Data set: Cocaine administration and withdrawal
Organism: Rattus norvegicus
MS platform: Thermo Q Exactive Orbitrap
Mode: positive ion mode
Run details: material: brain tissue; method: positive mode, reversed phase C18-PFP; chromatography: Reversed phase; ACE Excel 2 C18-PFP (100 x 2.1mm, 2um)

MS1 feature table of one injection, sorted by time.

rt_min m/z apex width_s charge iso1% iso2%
1.85 344.3 3.2e4 2 - - -
1.86 338.1 1.3e5 3 - - -
1.86 296.9 8.8e4 3 - - -
1.86 309.9 1.2e5 2 - - -
1.86 283.0 6.6e4 2 - - -
1.86 713.9 4.9e4 2 - - -
1.86 255.1 4.0e4 3 - - -
1.86 684.9 3.9e4 2 - - -
1.87 415.8 1.1e5 2 1 26 -
1.87 243.4 1.1e5 2 - - -
1.87 226.0 7.3e4 3 - - -
1.87 279.1 7.1e4 3 - - -
1.87 311.0 5.3e4 2 - - -
1.87 364.1 4.5e4 2 - - -
1.87 299.3 3.8e4 3 - - -
1.87 650.5 3.4e4 3 1 49 -
1.87 353.2 3.3e4 10 - - -
1.87 277.1 8.3e4 2 1 29 -
1.87 282.7 4.8e4 4 - - -
1.87 296.1 3.3e4 3 - - -
1.88 225.1 1.2e5 2 - - -
1.88 246.2 3.5e4 3 - - -
1.88 406.5 3.3e4 4 - - -
1.90 404.2 8.1e4 4 - - -
1.90 405.3 4.4e4 2 - - -
1.90 260.1 3.4e4 2 - - -
1.90 204.2 3.3e4 19 - - -
1.90 203.1 1.1e5 2 - - -
1.90 96.1 1.0e5 5 - - -
1.90 413.2 6.8e4 1 1 21 -
1.90 550.5 5.6e4 1 - - -
1.90 251.2 4.7e4 4 - - -
1.91 490.1 4.2e4 3 1 41 -
1.92 418.1 1.0e5 2 1 29 18
1.92 436.0 3.7e4 2 - - -
1.92 629.5 3.4e4 2 - - -
1.93 478.9 1.0e5 2 - - -
1.93 606.9 8.5e4 2 - - -
1.93 364.8 6.4e4 2 - - -
1.93 257.1 1.2e5 2 1 16 -
1.93 551.0 9.4e4 2 1 42 -
1.93 428.7 8.0e4 2 1 26 -
1.93 384.9 7.8e4 2 1 34 -
1.93 352.1 7.0e4 7 - - -
1.94 462.8 8.0e4 2 - - -
1.94 370.4 3.8e4 2 - - -
1.95 233.2 3.7e4 4 - - -
1.95 504.0 3.5e4 2 - - -
1.95 212.1 8.4e4 5 - - -
1.95 536.2 5.9e4 4 1 45 -
1.95 362.1 3.5e4 2 - - -
1.95 226.1 3.3e4 2 - - -
1.96 189.2 1.4e5 2 1 22 -
1.96 269.1 1.4e5 2 1 23 10
1.96 195.1 8.7e4 9 - - -
1.96 514.5 4.6e4 2 - - -
1.96 211.3 4.0e4 6 - - -
1.96 519.3 3.8e4 4 - - -
1.96 501.2 3.4e4 5 - - -
1.97 343.2 1.4e5 2 - - -
1.97 209.2 1.0e5 14 - - -
1.97 513.9 4.6e4 3 - - -
1.97 219.2 3.6e4 2 - - -
1.97 133.1 1.5e5 2 - - -
1.97 150.1 1.1e5 2 - - -
1.97 186.1 7.0e4 20 - - -
1.97 246.1 5.3e4 2 - - -
1.97 165.0 4.1e4 6 - - -
1.97 298.1 3.8e4 3 - - -
1.97 351.4 3.8e4 3 - - -
1.97 263.8 3.2e4 2 - - -
1.98 234.1 4.0e4 9 - - -
1.99 446.0 3.9e4 2 - - -
1.99 260.1 3.4e4 2 - - -
1.99 434.3 5.2e4 2 - - -
1.99 290.1 4.5e4 2 - - -
1.99 435.0 4.1e4 2 - - -
2.00 594.0 1.3e5 2 1 25 9
2.00 242.2 5.8e4 3 - - -
2.00 350.5 4.8e4 3 - - -
2.00 319.2 4.2e4 2 - - -
2.00 336.6 3.5e4 2 - - -
2.01 461.0 1.5e5 1 1 30 -
2.01 602.6 9.0e4 2 - - -
2.01 438.1 8.5e4 3 - - -
2.01 492.2 6.6e4 3 1 33 -
2.01 601.6 1.0e5 2 - - -
2.02 451.6 1.0e5 2 - - -
2.02 361.3 3.8e4 3 - - -
2.03 382.0 8.3e4 2 - - -
2.03 740.7 7.2e4 1 1 39 -
2.03 95.6 6.7e4 12 - - -
2.03 519.9 6.2e4 2 1 31 26
2.03 478.5 5.5e4 2 1 32 -
2.03 184.1 5.0e4 6 - - -
2.03 576.9 3.3e4 3 - - -
2.03 379.0 1.0e5 3 - - -
2.03 714.4 6.1e4 3 - - -
2.03 488.9 5.4e4 2 - - -
2.04 512.1 8.5e4 3 - - -
